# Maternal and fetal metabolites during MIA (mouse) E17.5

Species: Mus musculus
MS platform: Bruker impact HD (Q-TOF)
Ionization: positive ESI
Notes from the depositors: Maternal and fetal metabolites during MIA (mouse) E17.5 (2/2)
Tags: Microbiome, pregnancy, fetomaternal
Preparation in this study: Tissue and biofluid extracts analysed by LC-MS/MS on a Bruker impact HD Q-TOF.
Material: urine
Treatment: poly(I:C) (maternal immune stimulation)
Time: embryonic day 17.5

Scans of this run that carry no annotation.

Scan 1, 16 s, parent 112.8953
112.8947 [100]
95.0596 [96]
86.0706 [9]
83.0607 [8]

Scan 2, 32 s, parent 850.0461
807.9976 [100]
850.0502 [42]
809.0010 [18]
675.9860 [11]
471.9585 [6]
583.9876 [6]
451.9606 [5]
655.9666 [4]
810.0259 [4]
185.9489 [4]

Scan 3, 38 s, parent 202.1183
202.1195 [100]
166.0596 [10]
150.9815 [7]
158.1169 [7]
199.9926 [7]
94.0232 [6]
130.0478 [6]
112.0368 [6]
192.9998 [5]
143.0814 [5]

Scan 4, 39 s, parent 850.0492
808.0007 [100]
850.0522 [42]
809.0010 [13]
675.9766 [8]
563.9708 [5]
175.9862 [5]
543.9572 [4]
337.9511 [4]
275.1281 [3]
488.1477 [3]

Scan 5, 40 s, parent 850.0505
808.0019 [100]
850.0407 [28]
809.0010 [15]
675.9796 [10]
563.9696 [6]
180.0526 [4]
246.9202 [4]
635.9565 [4]
693.9985 [4]
245.9386 [3]

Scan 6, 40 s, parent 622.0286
622.0261 [100]
393.9672 [10]
540.0129 [9]
289.9441 [8]
560.8979 [7]
243.9392 [6]
254.1642 [5]
457.9774 [5]
448.0700 [4]
455.9817 [4]

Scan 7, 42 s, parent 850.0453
808.0030 [100]
808.9922 [19]
675.9677 [10]
339.9420 [7]
431.9522 [7]
611.4866 [6]
462.0293 [6]
807.8981 [6]
246.9182 [6]
563.9596 [6]

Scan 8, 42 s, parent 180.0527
180.0535 [100]
157.9720 [18]
136.0776 [15]
152.0327 [9]
163.0530 [9]
156.0101 [8]
162.0612 [8]
134.0608 [8]
152.1153 [8]
162.9813 [8]

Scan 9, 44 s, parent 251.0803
148.0450 [100]
100.0383 [15]
143.0416 [15]
150.0336 [13]
137.0430 [11]
245.9714 [9]
83.0483 [8]
158.0244 [8]
189.1195 [8]
88.0299 [7]

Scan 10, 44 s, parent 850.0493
808.0055 [100]
850.0447 [53]
809.0101 [19]
675.9752 [13]
563.9675 [8]
451.9681 [6]
693.9692 [6]
180.9718 [5]
245.9392 [5]
523.9496 [5]

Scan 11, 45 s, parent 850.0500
808.0004 [100]
850.0511 [34]
809.0093 [18]
675.9785 [8]
431.9519 [7]
563.9775 [6]
807.9388 [4]
810.0303 [4]
299.9303 [3]
595.8140 [3]

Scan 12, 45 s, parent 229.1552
229.1555 [100]
163.9683 [11]
206.9413 [10]
163.9428 [8]
103.9261 [8]
186.0206 [8]
89.9303 [7]
212.0485 [7]
133.0346 [7]
115.0514 [6]

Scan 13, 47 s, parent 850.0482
807.9998 [100]
850.0512 [29]
809.0082 [15]
245.9368 [13]
675.9854 [8]
543.9577 [7]
676.9866 [6]
451.9557 [6]
319.9305 [6]
480.9127 [5]

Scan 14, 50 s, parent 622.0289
622.0277 [100]
540.0031 [15]
476.0020 [9]
246.9223 [7]
458.8623 [6]
494.0199 [6]
273.0690 [5]
455.0069 [5]
182.9740 [5]
295.8916 [5]

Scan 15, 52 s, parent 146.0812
146.0787 [100]
76.0396 [60]
76.0160 [15]
127.0899 [15]
134.0203 [14]
128.9338 [12]
118.9715 [12]
129.0033 [11]
80.9942 [11]
84.9613 [10]

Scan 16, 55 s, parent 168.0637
168.0605 [100]
98.9874 [32]
162.0044 [18]
84.9596 [18]
143.9996 [18]
102.9702 [7]
95.0100 [6]
165.9801 [5]
125.9869 [5]
132.9556 [5]

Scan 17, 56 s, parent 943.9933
943.9878 [100]
643.0330 [13]
617.4810 [12]
674.1016 [12]
329.0475 [11]
367.9357 [11]
493.8683 [11]
820.0330 [11]
426.9481 [10]
630.9982 [10]

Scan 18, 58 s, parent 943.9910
943.9965 [100]
169.1288 [16]
789.9064 [12]
299.1125 [12]
200.9545 [12]
665.8460 [11]
418.9189 [10]
717.5130 [10]
906.4692 [10]
826.0057 [10]

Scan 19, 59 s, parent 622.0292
622.0323 [100]
540.0138 [10]
477.9970 [10]
393.9734 [8]
218.9117 [5]
212.0901 [5]
333.9686 [5]
455.9855 [5]
232.9222 [4]
564.9648 [4]

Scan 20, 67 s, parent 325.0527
325.0538 [100]
149.0223 [58]
199.0332 [8]
200.9853 [8]
225.1396 [7]
304.9957 [7]
181.0114 [5]
229.0346 [5]
216.0054 [5]
320.1575 [5]

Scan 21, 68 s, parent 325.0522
149.0202 [100]
325.0535 [77]
150.0273 [29]
224.0008 [15]
199.0278 [14]
164.9932 [12]
263.1039 [12]
295.0143 [12]
321.0204 [12]
280.9672 [11]

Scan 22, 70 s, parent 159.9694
159.9675 [100]
100.0744 [89]
141.9609 [40]
142.0839 [38]
131.9709 [22]
90.9467 [19]
97.9700 [16]
113.9624 [16]
114.9697 [15]
130.9643 [14]

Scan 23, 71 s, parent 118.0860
118.0867 [100]
118.1226 [22]
117.9764 [11]
116.9706 [5]

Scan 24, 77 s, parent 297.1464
297.1480 [100]
167.0008 [20]
291.0096 [18]
136.0702 [18]
166.0758 [18]
210.1137 [14]
257.9983 [12]
212.9457 [11]
147.0693 [11]
91.0551 [10]

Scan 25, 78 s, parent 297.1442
297.1429 [100]
192.1080 [17]
84.0830 [17]
216.0010 [16]
169.9194 [14]
251.8814 [14]
148.1156 [14]
166.0504 [13]
126.0568 [12]
152.0755 [12]

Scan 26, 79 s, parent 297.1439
297.1450 [100]
126.0526 [18]
192.1049 [17]
138.0643 [17]
266.9771 [15]
281.1053 [14]
253.1487 [13]
130.0862 [12]
230.9971 [12]
234.7957 [12]

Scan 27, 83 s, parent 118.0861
118.0858 [100]
96.9890 [8]

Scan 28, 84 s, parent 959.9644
959.9598 [100]
957.9849 [24]
921.9977 [14]
218.9706 [10]
636.8760 [9]
874.2966 [8]
171.0675 [8]
320.0512 [8]
345.9432 [8]
481.9503 [8]

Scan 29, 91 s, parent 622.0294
622.0323 [100]
393.9649 [9]
374.4494 [8]
477.9883 [6]
455.9859 [6]
176.9751 [6]
431.9938 [5]
475.9782 [5]
448.9964 [5]
415.9741 [5]

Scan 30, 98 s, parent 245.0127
165.0545 [100]
245.0123 [79]
166.0148 [22]
204.9337 [15]
230.0053 [12]
164.0712 [9]
84.0829 [8]
123.0495 [8]
165.0292 [8]
200.0192 [8]

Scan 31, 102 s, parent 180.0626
135.0549 [100]
124.0415 [68]
180.0645 [63]
164.0718 [24]
157.9726 [23]
174.9828 [22]
105.0277 [20]
162.0559 [20]
106.9945 [19]
175.9843 [18]

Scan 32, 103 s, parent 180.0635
180.0661 [100]
135.0566 [76]
157.9765 [34]
78.0372 [15]
89.0560 [15]
155.9742 [14]
161.9391 [14]
85.0295 [12]
95.9765 [12]
129.9786 [12]

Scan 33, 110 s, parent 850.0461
808.0005 [100]
850.0528 [29]
809.0060 [20]
675.9714 [9]
563.9705 [8]
245.9394 [6]
627.0283 [4]
246.9292 [4]
359.9461 [4]
432.9442 [4]

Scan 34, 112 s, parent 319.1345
227.0861 [100]
257.9809 [51]
258.0798 [49]
213.0629 [45]
276.9890 [45]
297.9244 [39]
160.0886 [38]
274.1389 [36]
120.0835 [35]
252.1658 [35]

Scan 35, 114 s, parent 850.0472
807.9959 [100]
850.0516 [31]
809.0041 [13]
675.9745 [9]
807.9152 [6]
655.9736 [5]
563.9902 [5]
543.9637 [5]
199.0195 [4]
694.8589 [4]

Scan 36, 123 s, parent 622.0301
622.0292 [100]
393.9776 [11]
477.9824 [7]
329.9558 [7]
212.9200 [6]
287.9301 [6]
462.0685 [6]
540.0060 [6]
397.1292 [6]
452.2368 [5]

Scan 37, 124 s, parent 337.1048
337.1060 [100]
162.0554 [80]
261.0639 [16]
148.0012 [15]
216.0643 [15]
163.0528 [12]
187.0052 [12]
187.0319 [12]
307.0080 [11]
292.0193 [11]

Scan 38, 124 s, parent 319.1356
319.1358 [100]
227.0872 [21]
115.0374 [6]
258.9874 [5]
117.0007 [5]
251.9975 [4]
236.7485 [4]
205.0074 [4]
157.0661 [4]
303.2902 [4]

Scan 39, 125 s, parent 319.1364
319.1379 [100]
227.0894 [20]
209.8781 [9]
228.0949 [7]
107.0648 [6]
271.0484 [6]
298.9229 [6]
163.0796 [5]
302.9958 [5]
223.0507 [5]

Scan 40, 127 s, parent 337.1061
162.0542 [100]
225.9613 [20]
175.0267 [18]
163.0591 [15]
188.9572 [15]
305.8789 [15]
305.9986 [14]
261.0678 [13]
314.0768 [13]
156.0786 [12]

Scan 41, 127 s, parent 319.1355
319.1349 [100]
227.0913 [21]
293.8864 [10]
165.0728 [10]
132.0638 [9]
272.0013 [9]
280.1706 [7]
170.9767 [7]
212.0523 [6]
257.9865 [6]

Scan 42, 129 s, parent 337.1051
337.1046 [100]
162.0542 [93]
163.0577 [23]
318.9277 [13]
198.0394 [12]
199.0254 [12]
306.0228 [11]
305.9928 [11]
257.0447 [10]
335.2358 [10]

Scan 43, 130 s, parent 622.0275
622.0261 [100]
393.9657 [11]
414.9663 [9]
239.0469 [8]
391.9688 [8]
558.0112 [7]
199.0204 [7]
540.0094 [6]
248.9327 [6]
284.0480 [5]

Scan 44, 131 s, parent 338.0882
162.0539 [100]
163.0585 [16]
135.0346 [9]
166.0838 [9]
124.9463 [8]
294.0587 [7]
287.9834 [7]
233.0648 [6]
159.0024 [6]
277.2119 [6]

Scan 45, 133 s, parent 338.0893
162.0544 [100]
329.0235 [8]
164.0601 [7]
120.0803 [6]
287.8576 [6]
144.0765 [5]
292.1234 [5]
316.9640 [5]
329.1653 [5]
162.1049 [5]

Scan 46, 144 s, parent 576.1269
415.0809 [100]
254.0322 [45]
210.0453 [27]
236.0238 [23]
192.0390 [18]
416.0883 [18]
228.0558 [16]
397.0705 [12]
272.0444 [11]
255.0358 [8]

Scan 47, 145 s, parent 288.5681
180.0668 [100]
105.0323 [100]
228.0518 [56]
210.0428 [33]
192.0320 [30]
224.0468 [16]
254.0345 [15]
198.0404 [15]
236.0254 [14]
104.9797 [12]

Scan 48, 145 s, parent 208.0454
179.0543 [100]
105.0320 [91]
178.0488 [51]
133.0461 [26]
206.0430 [24]
146.0648 [21]
143.9809 [20]
152.0532 [19]
189.0359 [18]
145.0478 [16]

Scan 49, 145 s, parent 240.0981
180.0661 [100]
105.0350 [47]
198.0479 [9]
210.0439 [9]
107.0367 [8]
217.0457 [6]
105.0113 [6]
147.0412 [6]
236.0326 [6]
203.0301 [6]

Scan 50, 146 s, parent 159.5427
105.0335 [100]
148.0340 [30]
156.0244 [23]
157.0349 [21]
131.9698 [19]
90.9475 [17]
150.0076 [15]
155.1832 [14]
127.9972 [11]
142.0649 [11]

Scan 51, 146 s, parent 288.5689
105.0328 [100]
228.0563 [80]
127.0385 [35]
180.0659 [35]
272.0388 [31]
192.0329 [29]
254.0307 [29]
210.0452 [27]
236.0234 [25]
268.0392 [15]

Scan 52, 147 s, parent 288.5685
228.0532 [100]
180.0646 [73]
210.0428 [70]
105.0331 [57]
254.0348 [52]
192.0329 [41]
106.0355 [19]
181.0746 [18]
233.0691 [16]
174.0166 [15]

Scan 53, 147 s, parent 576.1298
415.0838 [100]
254.0326 [47]
210.0457 [38]
192.0311 [28]
416.0813 [26]
397.0721 [18]
228.0555 [15]
236.0279 [12]
272.0460 [12]
180.0640 [11]

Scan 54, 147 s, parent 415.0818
325.0674 [100]
326.0609 [33]
415.0839 [27]
413.0361 [22]
208.0044 [21]
236.0266 [21]
356.0313 [17]
254.0319 [17]
370.0570 [15]
413.1530 [13]

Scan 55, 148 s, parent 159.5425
105.0337 [100]
150.0070 [26]
113.9867 [20]
132.0435 [12]
91.9550 [9]
113.0213 [9]
133.0210 [9]
98.9802 [8]
142.0946 [8]
157.0350 [8]

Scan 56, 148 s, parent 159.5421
105.0322 [100]
157.0382 [26]
156.0194 [21]
131.9766 [16]
128.9530 [15]
97.9710 [13]
148.0315 [12]
123.0489 [11]
141.9554 [11]
131.9955 [10]

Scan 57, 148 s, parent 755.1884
415.0823 [100]
576.1237 [40]
397.0721 [28]
254.0379 [26]
416.0841 [21]
236.0211 [14]
210.0437 [14]
192.0377 [12]
577.1409 [11]
228.0546 [11]

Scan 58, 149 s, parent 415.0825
325.0622 [100]
413.0481 [30]
326.0623 [27]
105.0332 [23]
208.0046 [23]
118.0639 [22]
226.0135 [20]
343.0732 [16]
415.0831 [13]
369.0607 [12]

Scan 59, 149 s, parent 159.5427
105.0326 [100]
141.0974 [24]
150.0061 [19]
131.9747 [15]
97.9689 [13]
124.0146 [13]
105.0078 [12]
134.0453 [12]
148.0313 [12]
157.0387 [11]

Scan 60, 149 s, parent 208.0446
105.0333 [100]
179.0569 [38]
178.0533 [33]
133.0465 [28]
132.0438 [17]
106.0394 [15]
180.0501 [15]
143.9996 [14]
206.0491 [13]
185.9746 [11]

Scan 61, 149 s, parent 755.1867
415.0816 [100]
576.1279 [34]
254.0337 [22]
397.0716 [18]
416.0838 [18]
210.0436 [15]
228.0536 [13]
192.0352 [11]
202.0482 [11]
236.0242 [11]

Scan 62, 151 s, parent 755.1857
415.0805 [100]
576.1268 [46]
254.0338 [33]
397.0733 [32]
416.0817 [22]
236.0238 [14]
192.0323 [14]
210.0470 [13]
577.1260 [12]
272.0458 [10]

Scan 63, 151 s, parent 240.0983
180.0654 [100]
105.0337 [59]
228.0544 [12]
210.0443 [10]
106.0353 [9]
217.0502 [7]
192.0772 [7]
181.0661 [6]
202.0467 [6]
215.9905 [6]

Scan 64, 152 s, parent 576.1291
415.0804 [100]
210.0439 [42]
254.0352 [40]
228.0547 [37]
397.0710 [35]
416.0866 [20]
192.0353 [16]
272.0417 [14]
236.0221 [13]
371.0916 [12]

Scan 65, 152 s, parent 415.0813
325.0652 [100]
208.0075 [29]
118.0661 [28]
326.0655 [21]
105.0329 [18]
413.0504 [17]
369.0537 [13]
226.0193 [11]
325.0113 [10]
415.0776 [9]

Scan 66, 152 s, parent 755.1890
415.0820 [100]
576.1307 [44]
254.0341 [29]
397.0721 [26]
210.0452 [17]
192.0344 [13]
577.1342 [12]
416.0853 [12]
236.0247 [10]
174.0229 [8]

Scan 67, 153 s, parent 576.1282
415.0807 [100]
397.0718 [42]
254.0341 [37]
210.0455 [28]
228.0536 [27]
192.0321 [24]
416.0834 [23]
272.0443 [13]
345.1113 [10]
236.0218 [9]

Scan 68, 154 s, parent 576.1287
415.0809 [100]
254.0322 [29]
397.0707 [27]
210.0439 [24]
416.0834 [22]
192.0334 [17]
228.0553 [16]
236.0236 [15]
272.0454 [12]
345.1124 [8]

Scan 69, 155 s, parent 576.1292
415.0809 [100]
254.0337 [32]
397.0721 [24]
210.0431 [19]
228.0552 [16]
416.0883 [13]
192.0340 [12]
180.0643 [9]
272.0455 [9]
236.0237 [8]

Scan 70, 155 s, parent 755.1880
415.0811 [100]
576.1284 [51]
254.0340 [30]
397.0720 [29]
416.0872 [22]
577.1296 [17]
236.0223 [14]
210.0444 [14]
272.0426 [14]
192.0341 [13]

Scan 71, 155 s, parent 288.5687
180.0666 [100]
105.0328 [96]
254.0341 [48]
228.0542 [35]
192.0292 [26]
210.0460 [25]
236.0208 [24]
272.0410 [18]
180.0364 [11]
174.0217 [11]

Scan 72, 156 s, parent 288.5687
105.0337 [100]
180.0651 [92]
210.0467 [79]
254.0338 [62]
228.0567 [53]
236.0282 [20]
272.1053 [16]
95.0536 [13]
162.0241 [13]
174.0201 [12]

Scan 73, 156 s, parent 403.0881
224.0283 [100]
105.0359 [32]
383.0815 [30]
225.0371 [24]
232.0556 [20]
344.0743 [16]
403.0856 [14]
223.0926 [13]
295.1028 [11]
147.0512 [11]

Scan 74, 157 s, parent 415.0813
325.0632 [100]
415.0846 [37]
413.0457 [31]
254.0370 [29]
286.0570 [29]
208.0055 [26]
326.0607 [25]
118.0647 [20]
357.0458 [17]
118.0857 [16]

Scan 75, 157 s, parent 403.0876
224.0278 [100]
105.0342 [22]
403.0928 [21]
344.0752 [17]
225.0342 [15]
118.0630 [11]
195.1140 [9]
364.0491 [9]
242.0114 [9]
253.0228 [8]

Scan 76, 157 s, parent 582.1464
224.0298 [100]
403.0865 [17]
225.0317 [13]
180.0635 [10]
419.0747 [9]
105.0376 [9]
325.0374 [8]
136.0629 [7]
191.0769 [6]
383.0523 [6]

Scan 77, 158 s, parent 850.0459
808.0057 [100]
850.0430 [23]
809.0042 [16]
675.9869 [12]
563.9672 [10]
319.9320 [7]
144.0620 [6]
678.0247 [6]
543.9619 [6]
317.9407 [5]

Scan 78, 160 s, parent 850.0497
807.9981 [100]
850.0507 [28]
675.9730 [16]
809.0062 [14]
266.9316 [9]
810.0036 [9]
175.9921 [7]
359.9374 [6]
665.5270 [6]
563.9718 [5]

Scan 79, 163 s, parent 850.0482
807.9955 [100]
850.0395 [19]
809.0032 [17]
675.9767 [11]
224.0337 [7]
563.9622 [7]
212.9146 [6]
245.9317 [5]
211.1370 [4]
359.9510 [4]

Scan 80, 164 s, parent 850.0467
807.9979 [100]
850.0490 [28]
809.0035 [18]
359.9411 [9]
451.9587 [9]
175.9910 [7]
144.9883 [7]
303.2245 [7]
319.9242 [7]
675.9914 [7]

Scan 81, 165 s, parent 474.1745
474.1752 [100]
345.1307 [62]
178.0734 [36]
302.1239 [17]
259.1244 [14]
285.1263 [12]
194.0732 [12]
327.4033 [11]
215.0849 [10]
346.1320 [10]

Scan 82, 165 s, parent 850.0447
807.9982 [100]
850.0423 [35]
675.9791 [20]
809.0099 [18]
807.9134 [15]
655.9702 [13]
543.9699 [12]
337.9430 [10]
451.9641 [10]
809.9947 [10]

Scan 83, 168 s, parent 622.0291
622.0261 [100]
248.9192 [11]
245.9403 [10]
455.9898 [10]
329.9630 [9]
186.9696 [9]
143.0605 [9]
412.0655 [9]
349.9625 [9]
475.9933 [9]

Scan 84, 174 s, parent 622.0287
622.0308 [100]
475.9904 [17]
274.9394 [10]
268.9915 [10]
558.0216 [9]
123.0099 [7]
371.9676 [7]
519.9277 [7]
162.0541 [7]
307.1378 [7]

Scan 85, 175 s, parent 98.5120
96.0091 [100]
90.9456 [31]
95.0110 [26]
84.9573 [16]

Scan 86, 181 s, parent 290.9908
290.9897 [100]
211.0340 [26]
248.0254 [10]
131.0421 [10]
150.0661 [9]
124.0155 [8]
158.0948 [8]
209.0123 [8]
243.0542 [8]
186.0142 [7]

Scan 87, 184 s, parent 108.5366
96.0108 [100]
77.9994 [50]
99.0140 [48]

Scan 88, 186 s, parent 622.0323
622.0286 [100]
229.9187 [14]
290.9616 [13]
455.9953 [13]
207.9620 [10]
503.2751 [9]
477.9954 [9]
182.9684 [9]
321.8589 [9]
620.2520 [8]

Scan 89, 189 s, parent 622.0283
622.0308 [100]
147.8395 [12]
475.9977 [10]
287.9513 [9]
329.9711 [8]
619.1383 [8]
238.0432 [8]
512.1790 [8]
540.0169 [8]
98.0205 [8]

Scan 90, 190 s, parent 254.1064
194.0828 [100]
137.0595 [47]
76.0393 [22]
213.0536 [17]
91.0537 [15]
194.1144 [13]
254.1073 [13]
225.1268 [12]
149.0721 [10]
222.0389 [10]

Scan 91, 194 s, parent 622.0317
622.0240 [100]
246.9227 [10]
245.9383 [9]
541.0081 [9]
540.0144 [8]
311.9398 [7]
350.0017 [7]
327.1562 [6]
135.0684 [6]
325.1564 [6]

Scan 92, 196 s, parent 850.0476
808.0007 [100]
850.0448 [24]
809.0068 [17]
807.9338 [7]
245.9360 [7]
337.0933 [6]
675.9744 [5]
329.9789 [5]
227.9384 [4]
807.8714 [4]

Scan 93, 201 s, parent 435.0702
251.9942 [100]
392.0086 [75]
275.9942 [63]
233.9853 [59]
410.0233 [49]
254.0327 [42]
412.0596 [40]
306.0136 [39]
394.0420 [36]
236.0230 [35]

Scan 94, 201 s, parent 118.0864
118.0855 [100]
105.5085 [5]

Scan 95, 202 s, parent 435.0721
251.9947 [100]
392.0065 [56]
233.9852 [43]
412.0541 [40]
275.9975 [35]
254.0323 [28]
252.9950 [22]
247.9640 [20]
393.0133 [19]
287.9958 [18]

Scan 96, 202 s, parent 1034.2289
360.0691 [100]
184.0373 [51]
697.1539 [36]
361.0735 [12]
698.1603 [11]
699.1446 [7]
162.0609 [6]
365.0740 [6]
338.0866 [6]
185.0455 [5]

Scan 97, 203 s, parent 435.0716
251.9967 [100]
392.0045 [67]
306.0133 [40]
233.9831 [40]
275.9931 [39]
410.0151 [33]
254.0323 [30]
303.9945 [29]
412.0544 [29]
236.0235 [28]

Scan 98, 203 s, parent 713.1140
713.1116 [100]
254.0356 [62]
379.0625 [59]
334.0269 [54]
537.0866 [52]
236.0250 [48]
306.0275 [40]
218.0115 [35]
246.0048 [25]
314.0364 [24]

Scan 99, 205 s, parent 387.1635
387.1620 [100]
225.1102 [77]
226.1106 [9]
225.0802 [8]
209.0805 [7]
261.0724 [7]
223.0910 [6]
206.1261 [6]
203.0795 [6]
226.0800 [5]

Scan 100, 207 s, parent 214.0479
214.0446 [100]
121.1018 [12]
197.1237 [12]
125.9852 [12]
212.0921 [11]
208.2199 [10]
158.0607 [10]
205.0513 [10]
182.0704 [9]
134.0582 [9]

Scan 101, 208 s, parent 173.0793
146.0612 [100]
150.0136 [39]
173.0809 [27]
128.0501 [25]
153.0674 [15]
97.0617 [13]
168.0133 [12]
148.9736 [12]
163.0526 [12]
150.0518 [11]

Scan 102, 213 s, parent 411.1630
411.1611 [100]
409.1828 [25]
250.1426 [8]
203.0541 [6]
202.1134 [5]
195.1191 [5]
237.1098 [5]
377.1575 [5]
219.1028 [4]
203.1372 [4]

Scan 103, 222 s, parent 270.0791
270.0813 [100]
190.1244 [69]
174.0919 [22]
191.1281 [15]
202.0481 [7]
143.0167 [6]
148.0763 [6]
172.1154 [6]
117.9633 [5]
132.8211 [5]

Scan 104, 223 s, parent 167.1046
167.1043 [100]
121.0667 [46]
84.9598 [32]
143.9972 [23]
125.9864 [19]
150.0038 [10]
120.0439 [8]
99.9677 [7]
162.0094 [7]
163.0090 [6]

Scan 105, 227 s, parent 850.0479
808.0026 [100]
850.0550 [26]
809.0206 [21]
675.9749 [15]
543.9630 [8]
724.5768 [7]
810.0087 [7]
807.8644 [6]
789.4506 [6]
258.0851 [5]

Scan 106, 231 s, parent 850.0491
807.9974 [100]
850.0414 [47]
809.0073 [15]
675.9825 [11]
563.9499 [9]
543.9570 [9]
675.9156 [9]
247.9313 [6]
635.9631 [6]
701.5054 [6]

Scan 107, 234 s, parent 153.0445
142.0197 [100]
142.0382 [94]
135.0970 [64]
89.9633 [56]
128.9775 [53]

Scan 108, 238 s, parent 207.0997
207.0963 [100]
125.9876 [23]
162.0050 [20]
200.9336 [16]
134.0460 [14]
88.9693 [11]
149.0977 [11]
189.1317 [11]
132.0419 [10]
133.0522 [10]

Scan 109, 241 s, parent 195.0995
195.0998 [100]
137.0998 [15]
153.9781 [14]
119.0465 [13]
79.0556 [12]
118.9542 [12]
179.1449 [11]
109.1043 [10]
176.0363 [10]
99.9782 [10]

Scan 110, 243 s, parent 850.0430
808.0016 [100]
808.9936 [36]
850.0507 [32]
465.1803 [6]
765.5110 [6]
414.9744 [6]
791.1053 [6]
676.0181 [6]
745.5117 [6]
810.0009 [6]

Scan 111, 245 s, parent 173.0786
173.0791 [100]
150.0112 [66]
149.9778 [18]
132.0033 [16]
84.9585 [15]
159.0506 [12]
122.0232 [11]
157.0239 [10]
143.9989 [10]
105.0185 [8]

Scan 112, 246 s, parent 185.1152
185.1147 [100]
142.9613 [12]
163.1096 [12]
172.9733 [12]
162.0078 [9]
151.0498 [8]
143.9922 [8]
167.1075 [8]
81.0695 [7]
111.0802 [7]

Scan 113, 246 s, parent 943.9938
943.9957 [100]
606.8476 [17]
884.4965 [16]
363.0474 [16]
628.9735 [15]
467.0163 [15]
250.0568 [13]
803.1631 [13]
210.1135 [12]
712.7507 [12]

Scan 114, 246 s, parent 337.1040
337.1026 [100]
286.2615 [15]
316.1339 [15]
267.0268 [14]
218.9651 [14]
283.1081 [14]
83.0247 [13]
319.2823 [13]
121.1029 [12]
215.1238 [12]

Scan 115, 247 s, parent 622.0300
622.0278 [100]
540.0041 [14]
493.9836 [7]
473.1371 [6]
475.9965 [6]
345.0605 [5]
402.0272 [5]
208.9676 [5]
243.0825 [5]
387.1222 [5]

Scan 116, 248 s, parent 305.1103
305.1108 [100]
226.1228 [18]
107.0688 [14]
274.0756 [14]
131.0506 [13]
253.0441 [12]
197.0562 [10]
206.1513 [8]
140.9597 [8]
227.0760 [8]

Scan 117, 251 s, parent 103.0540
103.0545 [100]
97.0283 [14]
88.0244 [13]
79.0192 [9]
100.0346 [3]
84.0744 [1]

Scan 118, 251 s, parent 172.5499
131.0490 [100]
150.0114 [47]
168.0236 [13]
132.0041 [12]
103.0516 [11]
167.9928 [10]
169.0114 [10]
106.9471 [9]
113.9911 [9]
149.9722 [9]
